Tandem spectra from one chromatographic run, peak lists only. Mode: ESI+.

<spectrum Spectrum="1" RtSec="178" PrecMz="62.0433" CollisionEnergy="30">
<mz>62.0432 62.0371</mz>
<intensity>999 704</intensity>
</spectrum>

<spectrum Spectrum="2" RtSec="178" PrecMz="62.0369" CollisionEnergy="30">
<mz>62.0432 62.0371</mz>
<intensity>999 684</intensity>
</spectrum>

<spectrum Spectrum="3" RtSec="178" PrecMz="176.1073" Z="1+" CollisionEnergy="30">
<mz>176.1073 134.0602</mz>
<intensity>999 10</intensity>
</spectrum>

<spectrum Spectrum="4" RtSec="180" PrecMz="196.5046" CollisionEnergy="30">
<mz>84.0445 95.0858 81.0700</mz>
<intensity>999 834 817</intensity>
</spectrum>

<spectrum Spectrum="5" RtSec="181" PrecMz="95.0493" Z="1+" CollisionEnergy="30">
<mz>95.0493 67.0548</mz>
<intensity>999 356</intensity>
</spectrum>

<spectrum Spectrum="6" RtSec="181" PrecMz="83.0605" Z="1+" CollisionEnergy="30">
<mz>83.0605 56.0499</mz>
<intensity>999 24</intensity>
</spectrum>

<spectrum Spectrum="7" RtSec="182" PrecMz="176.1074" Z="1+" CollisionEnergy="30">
<mz>176.1073 134.0603</mz>
<intensity>999 15</intensity>
</spectrum>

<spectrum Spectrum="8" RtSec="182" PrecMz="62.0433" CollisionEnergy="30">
<mz>62.0433 50.1567</mz>
<intensity>999 33</intensity>
</spectrum>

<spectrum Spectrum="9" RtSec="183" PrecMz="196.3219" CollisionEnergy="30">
<mz>95.0858 84.0446 81.0701</mz>
<intensity>999 916 842</intensity>
</spectrum>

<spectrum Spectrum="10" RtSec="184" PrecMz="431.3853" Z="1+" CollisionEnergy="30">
<mz>81.0699 95.0857 232.8293 136.8539 63.0317 77.9167</mz>
<intensity>999 739 579 516 502 495</intensity>
</spectrum>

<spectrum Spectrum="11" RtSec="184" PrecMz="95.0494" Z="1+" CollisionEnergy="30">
<mz>95.0495 67.0546</mz>
<intensity>999 269</intensity>
</spectrum>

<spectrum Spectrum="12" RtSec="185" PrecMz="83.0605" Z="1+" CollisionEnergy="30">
<mz>83.0605 56.0499</mz>
<intensity>999 18</intensity>
</spectrum>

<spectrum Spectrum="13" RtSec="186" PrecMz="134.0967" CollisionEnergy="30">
<mz>134.0967 86.4025 82.8195 111.8151</mz>
<intensity>999 15 13 12</intensity>
</spectrum>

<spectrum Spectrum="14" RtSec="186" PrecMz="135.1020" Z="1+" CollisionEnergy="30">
<mz>135.1000 107.0855 73.0652 85.9795</mz>
<intensity>999 299 247 168</intensity>
</spectrum>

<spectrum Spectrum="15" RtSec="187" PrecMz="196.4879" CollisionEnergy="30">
<mz>95.0857 84.0444 81.0701</mz>
<intensity>999 930 815</intensity>
</spectrum>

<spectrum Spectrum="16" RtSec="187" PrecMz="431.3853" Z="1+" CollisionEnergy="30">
<mz>147.0444 228.1962 81.0699 95.0857 109.1016 86.9388 167.1512</mz>
<intensity>999 976 915 822 779 713 584</intensity>
</spectrum>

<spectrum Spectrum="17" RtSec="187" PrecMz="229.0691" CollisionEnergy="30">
<mz>229.0688 176.1519 151.0858 95.0855 81.0701 155.1287 156.8448 152.0967 85.0647</mz>
<intensity>999 66 52 49 41 36 36 36 27</intensity>
</spectrum>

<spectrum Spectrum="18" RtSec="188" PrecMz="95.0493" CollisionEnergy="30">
<mz>95.0493 67.0544</mz>
<intensity>999 366</intensity>
</spectrum>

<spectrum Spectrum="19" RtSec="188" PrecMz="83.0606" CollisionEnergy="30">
<mz>83.0605 56.0499</mz>
<intensity>999 19</intensity>
</spectrum>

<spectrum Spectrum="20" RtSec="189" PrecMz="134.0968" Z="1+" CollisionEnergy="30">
<mz>134.0968 51.0254</mz>
<intensity>999 7</intensity>
</spectrum>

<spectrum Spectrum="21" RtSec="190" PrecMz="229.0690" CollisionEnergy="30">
<mz>229.0692 176.1519 95.0853 109.1012</mz>
<intensity>999 63 43 37</intensity>
</spectrum>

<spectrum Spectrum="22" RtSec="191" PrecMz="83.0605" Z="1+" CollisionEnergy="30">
<mz>83.0606 56.0499</mz>
<intensity>999 23</intensity>
</spectrum>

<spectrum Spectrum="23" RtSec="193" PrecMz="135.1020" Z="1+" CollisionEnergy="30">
<mz>135.1003 107.0854 73.0647 74.1016</mz>
<intensity>999 262 152 98</intensity>
</spectrum>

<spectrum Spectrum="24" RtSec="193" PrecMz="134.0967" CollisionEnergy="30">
<mz>134.0967 51.7930 132.0811 121.8005 88.1107</mz>
<intensity>999 12 11 10 10</intensity>
</spectrum>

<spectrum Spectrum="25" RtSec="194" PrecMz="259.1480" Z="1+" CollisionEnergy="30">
<mz>214.1078 213.1020</mz>
<intensity>999 160</intensity>
</spectrum>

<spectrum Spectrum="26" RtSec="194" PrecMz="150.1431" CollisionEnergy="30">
<mz>91.0694 150.1429 60.0811</mz>
<intensity>999 260 97</intensity>
</spectrum>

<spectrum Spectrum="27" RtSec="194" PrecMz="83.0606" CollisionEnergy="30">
<mz>83.0605 56.0499</mz>
<intensity>999 20</intensity>
</spectrum>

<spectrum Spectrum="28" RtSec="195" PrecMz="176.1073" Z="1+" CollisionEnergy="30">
<mz>176.1075 88.9557</mz>
<intensity>999 10</intensity>
</spectrum>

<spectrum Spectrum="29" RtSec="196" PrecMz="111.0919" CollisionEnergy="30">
<mz>111.0920 70.0652</mz>
<intensity>999 201</intensity>
</spectrum>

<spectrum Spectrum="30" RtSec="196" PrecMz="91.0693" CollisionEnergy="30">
<mz>91.0694 67.5153 79.3207 65.6245</mz>
<intensity>999 21 20 17</intensity>
</spectrum>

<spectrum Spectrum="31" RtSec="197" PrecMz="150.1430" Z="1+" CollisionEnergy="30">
<mz>91.0694 150.1431 60.0811</mz>
<intensity>999 276 90</intensity>
</spectrum>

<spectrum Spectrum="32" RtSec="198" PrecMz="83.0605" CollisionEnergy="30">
<mz>83.0605 56.0499</mz>
<intensity>999 23</intensity>
</spectrum>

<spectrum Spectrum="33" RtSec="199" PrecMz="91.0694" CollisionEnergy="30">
<mz>91.0694</mz>
<intensity>999</intensity>
</spectrum>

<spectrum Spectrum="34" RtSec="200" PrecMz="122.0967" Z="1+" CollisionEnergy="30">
<mz>122.0967 107.0732</mz>
<intensity>999 91</intensity>
</spectrum>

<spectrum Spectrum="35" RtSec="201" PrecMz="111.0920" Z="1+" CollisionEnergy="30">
<mz>111.0919 70.0653</mz>
<intensity>999 200</intensity>
</spectrum>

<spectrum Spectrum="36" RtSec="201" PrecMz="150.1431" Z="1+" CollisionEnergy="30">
<mz>91.0694 150.1431 60.0811</mz>
<intensity>999 272 90</intensity>
</spectrum>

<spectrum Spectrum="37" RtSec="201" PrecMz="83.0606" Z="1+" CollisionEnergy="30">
<mz>83.0605 56.0499</mz>
<intensity>999 21</intensity>
</spectrum>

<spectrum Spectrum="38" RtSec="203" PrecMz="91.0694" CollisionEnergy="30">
<mz>91.0694 60.9422</mz>
<intensity>999 11</intensity>
</spectrum>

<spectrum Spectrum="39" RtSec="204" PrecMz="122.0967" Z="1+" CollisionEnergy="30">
<mz>122.0967 107.0732</mz>
<intensity>999 97</intensity>
</spectrum>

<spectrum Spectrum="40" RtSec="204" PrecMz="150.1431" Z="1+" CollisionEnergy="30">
<mz>91.0694 150.1431 60.0811</mz>
<intensity>999 258 85</intensity>
</spectrum>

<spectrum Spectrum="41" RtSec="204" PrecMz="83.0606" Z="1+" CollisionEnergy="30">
<mz>83.0606 56.0499</mz>
<intensity>999 20</intensity>
</spectrum>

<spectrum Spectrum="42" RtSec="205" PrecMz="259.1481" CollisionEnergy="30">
<mz>100.0756 111.0557 235.9427</mz>
<intensity>999 288 262</intensity>
</spectrum>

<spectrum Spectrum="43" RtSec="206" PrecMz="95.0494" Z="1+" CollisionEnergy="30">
<mz>95.0491 67.0543</mz>
<intensity>999 915</intensity>
</spectrum>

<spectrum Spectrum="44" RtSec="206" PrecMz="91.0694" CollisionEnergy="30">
<mz>91.0693 91.0547</mz>
<intensity>999 460</intensity>
</spectrum>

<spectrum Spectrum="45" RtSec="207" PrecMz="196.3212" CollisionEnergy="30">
<mz>95.0857 81.0700 84.0447 178.1590</mz>
<intensity>999 788 725 545</intensity>
</spectrum>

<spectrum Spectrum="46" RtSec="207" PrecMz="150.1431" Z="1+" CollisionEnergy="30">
<mz>91.0694 150.1431 60.0811</mz>
<intensity>999 275 84</intensity>
</spectrum>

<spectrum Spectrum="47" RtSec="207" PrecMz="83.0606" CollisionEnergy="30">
<mz>83.0605 56.0499</mz>
<intensity>999 23</intensity>
</spectrum>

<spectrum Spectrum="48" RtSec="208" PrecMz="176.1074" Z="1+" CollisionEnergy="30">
<mz>176.1075 176.0712 176.1425</mz>
<intensity>999 16 8</intensity>
</spectrum>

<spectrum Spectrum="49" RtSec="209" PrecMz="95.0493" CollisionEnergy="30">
<mz>95.0494 67.0547</mz>
<intensity>999 739</intensity>
</spectrum>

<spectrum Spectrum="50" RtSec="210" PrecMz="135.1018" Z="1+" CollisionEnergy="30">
<mz>73.0651 62.1721 65.0814 57.7214</mz>
<intensity>999 775 611 574</intensity>
</spectrum>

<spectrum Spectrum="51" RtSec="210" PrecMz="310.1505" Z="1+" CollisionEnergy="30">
<mz>189.9947 229.0028</mz>
<intensity>999 952</intensity>
</spectrum>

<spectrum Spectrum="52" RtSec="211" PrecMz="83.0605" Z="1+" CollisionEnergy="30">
<mz>83.0605 56.0498</mz>
<intensity>999 21</intensity>
</spectrum>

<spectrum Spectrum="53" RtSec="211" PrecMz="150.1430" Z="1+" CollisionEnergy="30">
<mz>91.0694 150.1430 60.0811</mz>
<intensity>999 281 80</intensity>
</spectrum>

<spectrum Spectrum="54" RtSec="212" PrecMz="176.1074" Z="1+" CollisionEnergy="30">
<mz>176.1074 120.0813</mz>
<intensity>999 6</intensity>
</spectrum>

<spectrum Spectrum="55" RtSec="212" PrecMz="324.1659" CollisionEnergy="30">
<mz>206.3914 129.6016 80.8452 91.8697</mz>
<intensity>999 906 876 794</intensity>
</spectrum>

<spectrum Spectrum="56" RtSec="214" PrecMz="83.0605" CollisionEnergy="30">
<mz>83.0605 56.0499</mz>
<intensity>999 23</intensity>
</spectrum>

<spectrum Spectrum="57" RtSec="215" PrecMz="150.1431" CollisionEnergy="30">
<mz>91.0694 150.1431 60.0811</mz>
<intensity>999 271 86</intensity>
</spectrum>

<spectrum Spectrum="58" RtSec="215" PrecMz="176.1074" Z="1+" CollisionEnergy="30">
<mz>176.1075 120.0807 53.0225 129.1337</mz>
<intensity>999 14 9 8</intensity>
</spectrum>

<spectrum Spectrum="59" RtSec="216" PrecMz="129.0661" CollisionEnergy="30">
<mz>84.0446 129.0658 87.4712 64.7198 98.8305 91.6997</mz>
<intensity>999 69 42 36 36 36</intensity>
</spectrum>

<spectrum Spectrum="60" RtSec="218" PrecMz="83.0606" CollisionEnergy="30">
<mz>83.0605 56.0499</mz>
<intensity>999 23</intensity>
</spectrum>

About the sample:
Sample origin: Homo sapiens
Instrument: Thermo Q Exactive Plus Orbitrap
Time: time point 8
Method: HILIC, positive mode
Material: jejunum lumen supernatant
Run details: factor: Time point 8
Study: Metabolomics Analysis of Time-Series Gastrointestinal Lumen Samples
